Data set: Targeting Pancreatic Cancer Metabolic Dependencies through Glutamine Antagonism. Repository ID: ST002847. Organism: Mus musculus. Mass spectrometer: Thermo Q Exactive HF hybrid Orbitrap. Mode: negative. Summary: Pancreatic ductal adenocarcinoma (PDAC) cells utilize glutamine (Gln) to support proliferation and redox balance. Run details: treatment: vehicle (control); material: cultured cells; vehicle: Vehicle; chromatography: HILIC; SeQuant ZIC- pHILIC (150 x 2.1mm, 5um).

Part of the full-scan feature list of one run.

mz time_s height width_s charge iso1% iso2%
310.901 644 1.1e5 19 - - -
247.060 644 8.9e4 20 - - -
92.943 644 4.9e4 9 - - -
195.975 644 3.5e4 12 - - -
94.941 644 3.3e4 15 - - -
191.115 644 2.8e4 14 - - -
246.128 644 2.7e4 18 - - -
346.878 645 3.4e4 15 - - -
293.890 645 3.2e4 14 - - -
89.968 645 2.7e4 11 - - -
364.888 646 1.1e5 18 - - -
121.961 646 7.5e4 15 - - -
78.029 646 6.1e4 9 - - -
68.995 646 3.5e4 22 - - -
242.011 648 1.7e5 8 - - -
214.975 648 1.5e5 7 - - -
287.911 648 1.4e5 21 - - -
242.146 648 1.1e5 12 - - -
211.083 648 1.1e5 14 - - -
75.008 648 9.5e4 27 - - -
70.945 648 8.7e4 14 - - -
72.942 648 8.2e4 13 - - -
211.000 648 7.9e4 10 - - -
121.959 648 7.1e4 7 - - -
78.028 648 6.5e4 7 - - -
78.040 648 6.3e4 7 - - -
289.908 648 6.1e4 21 - - -
350.029 648 5.0e4 18 - - -
321.003 648 4.9e4 12 - - -
487.745 648 4.8e4 26 - - -
361.006 648 4.3e4 11 - - -
98.948 648 3.7e4 25 - - -
232.860 648 3.5e4 8 - - -
254.938 648 3.2e4 17 - - -
98.983 648 3.1e4 19 - - -
78.062 648 3.0e4 23 - - -
290.905 648 3.0e4 23 - - -
251.944 648 2.8e4 15 - - -
318.009 648 2.7e4 15 - - -
338.019 648 2.6e4 7 - - -
121.939 649 1.2e5 17 - - -
319.005 649 1.2e5 12 - - -
268.901 649 1.1e5 11 - - -
291.982 649 1.1e5 11 - - -
78.052 649 7.5e4 6 - - -
292.160 649 6.9e4 12 - - -
487.752 649 6.6e4 17 - - -
221.046 649 6.5e4 11 - - -
403.193 649 5.1e4 12 - - -
403.157 649 4.2e4 15 - - -
336.020 649 4.1e4 5 - - -
270.898 649 4.0e4 22 - - -
274.176 649 4.0e4 12 - - -
426.173 649 3.5e4 14 - - -
293.978 649 3.4e4 9 - - -
143.033 649 3.3e4 35 - - -
249.056 649 3.1e4 21 - - -
173.957 649 2.9e4 5 - - -
146.045 649 2.8e4 18 - - -
549.173 651 1.2e5 11 - - -
96.986 651 1.0e5 10 - - -
121.962 651 9.0e4 14 - - -
283.029 651 8.9e4 13 - - -
170.996 651 8.6e4 11 - - -
78.053 651 8.5e4 5 - - -
208.880 651 7.0e4 10 - - -
78.031 651 5.0e4 8 - - -
377.001 651 4.9e4 9 - - -
212.928 651 4.7e4 12 - - -
607.131 651 4.6e4 11 - - -
279.232 651 4.3e4 33 - - -
174.947 651 4.1e4 11 - - -
551.171 651 3.9e4 11 - - -
173.081 651 3.8e4 9 - - -
210.876 651 3.6e4 24 - - -
806.276 651 3.6e4 7 - - -
409.985 651 3.6e4 11 - - -
194.407 651 3.4e4 9 - - -
105.018 651 3.4e4 28 - - -
111.019 651 3.3e4 21 - - -
89.008 651 3.3e4 23 - - -
294.162 651 3.3e4 9 - - -
121.984 651 3.2e4 18 - - -
89.038 651 3.2e4 17 - - -
135.030 651 3.2e4 26 - - -
609.128 651 3.1e4 11 - - -
195.696 651 3.1e4 9 - - -
373.135 651 3.1e4 10 - - -
168.042 651 3.1e4 15 - - -
121.944 651 3.0e4 18 - - -
121.952 651 2.8e4 19 - - -
118.073 652 1.8e5 14 - - -
142.024 652 1.2e5 23 - - -
117.018 652 1.1e5 18 - - -
121.940 652 1.0e5 7 - - -
121.962 652 9.9e4 13 - - -
479.116 652 9.7e4 24 1 20 -
78.030 652 9.5e4 7 - - -
78.041 652 8.2e4 7 - - -
145.049 652 8.1e4 22 - - -
131.034 652 7.7e4 14 - - -
217.087 652 7.7e4 10 - - -
216.972 652 7.4e4 9 - - -
88.024 652 7.2e4 30 - - -
487.758 652 7.1e4 10 - - -
88.054 652 6.9e4 8 - - -
298.027 652 6.3e4 12 - - -
162.838 652 5.5e4 23 - - -
179.055 652 5.3e4 25 - - -
352.026 652 4.4e4 17 - - -
166.038 652 4.0e4 10 - - -
165.978 652 3.9e4 26 - - -
121.942 652 3.9e4 15 - - -
98.984 652 3.7e4 11 - - -
78.018 652 3.6e4 14 - - -
142.049 652 3.6e4 17 - - -
121.895 652 3.1e4 19 - - -
122.023 652 3.1e4 10 - - -
124.999 652 2.7e4 12 - - -
159.065 652 2.6e4 25 - - -
177.039 654 1.6e5 11 - - -
215.088 654 1.3e5 17 - - -
78.052 654 8.0e4 7 - - -
167.836 654 5.6e4 10 - - -
138.859 654 5.3e4 19 - - -
181.026 654 5.2e4 8 - - -
215.009 654 5.1e4 19 - - -
159.066 654 4.7e4 17 - - -
173.081 654 4.3e4 14 - - -
116.034 654 4.1e4 21 - - -
173.044 654 4.0e4 24 - - -
185.081 654 3.6e4 101 - - -
282.064 654 3.4e4 19 - - -
199.071 654 3.3e4 8 - - -
88.003 654 3.2e4 18 - - -
149.045 654 3.2e4 17 - - -
121.950 654 2.8e4 12 - - -
217.071 654 2.8e4 10 - - -
164.071 654 2.6e4 22 - - -
165.040 656 1.3e5 11 - - -
121.938 656 1.2e5 8 - - -
121.916 656 8.9e4 11 - - -
176.056 656 8.4e4 15 - - -
160.841 656 8.0e4 17 - - -
93.044 656 7.4e4 17 - - -
78.052 656 7.4e4 11 - - -
322.094 656 5.6e4 8 - - -
383.099 656 5.5e4 8 - - -
160.840 656 5.4e4 11 - - -
417.178 656 5.3e4 20 - - -
303.232 656 4.8e4 27 - - -
306.099 656 4.7e4 8 - - -
241.071 656 4.2e4 15 - - -
152.995 656 4.2e4 14 - - -
111.007 656 3.9e4 41 - - -
217.082 656 3.9e4 19 - - -
98.023 656 3.9e4 30 - - -
187.096 656 3.7e4 20 - - -
78.064 656 3.6e4 18 - - -
157.061 656 3.4e4 14 - - -
196.040 656 3.3e4 16 - - -
305.247 656 3.0e4 32 - - -
189.076 656 2.9e4 13 - - -
297.242 656 2.8e4 30 - - -
78.046 656 2.8e4 21 - - -
137.034 656 2.8e4 19 - - -
78.018 656 2.7e4 24 - - -
155.058 656 2.7e4 15 - - -
137.023 656 2.6e4 19 - - -
118.027 657 1.7e5 11 - - -
78.041 657 7.2e4 14 - - -
78.029 657 7.0e4 14 - - -
226.047 657 5.8e4 14 - - -
187.060 657 5.7e4 13 - - -
72.008 657 5.2e4 17 - - -
152.994 657 4.7e4 15 - - -
131.034 657 3.8e4 13 - - -
161.045 657 3.7e4 17 - - -
245.094 657 3.4e4 8 - - -
247.092 657 3.3e4 11 - - -
121.949 657 3.2e4 16 - - -
78.047 657 3.0e4 14 - - -
481.112 657 3.0e4 25 - - -
154.026 659 1.9e5 11 - - -
119.053 659 1.5e5 17 1 13 -
154.095 659 1.3e5 12 - - -
118.072 659 1.2e5 12 - - -
197.807 659 1.1e5 9 - - -
100.055 659 1.0e5 15 - - -
125.898 659 7.0e4 6 - - -
195.810 659 6.0e4 15 - - -
132.839 659 5.3e4 44 - - -
107.035 659 4.5e4 14 - - -
114.055 659 4.5e4 23 - - -
199.804 659 4.3e4 11 - - -
110.071 659 3.4e4 12 - - -
137.035 659 3.3e4 17 - - -
115.039 659 3.3e4 10 - - -
309.279 659 3.2e4 27 - - -
171.066 659 3.1e4 23 - - -
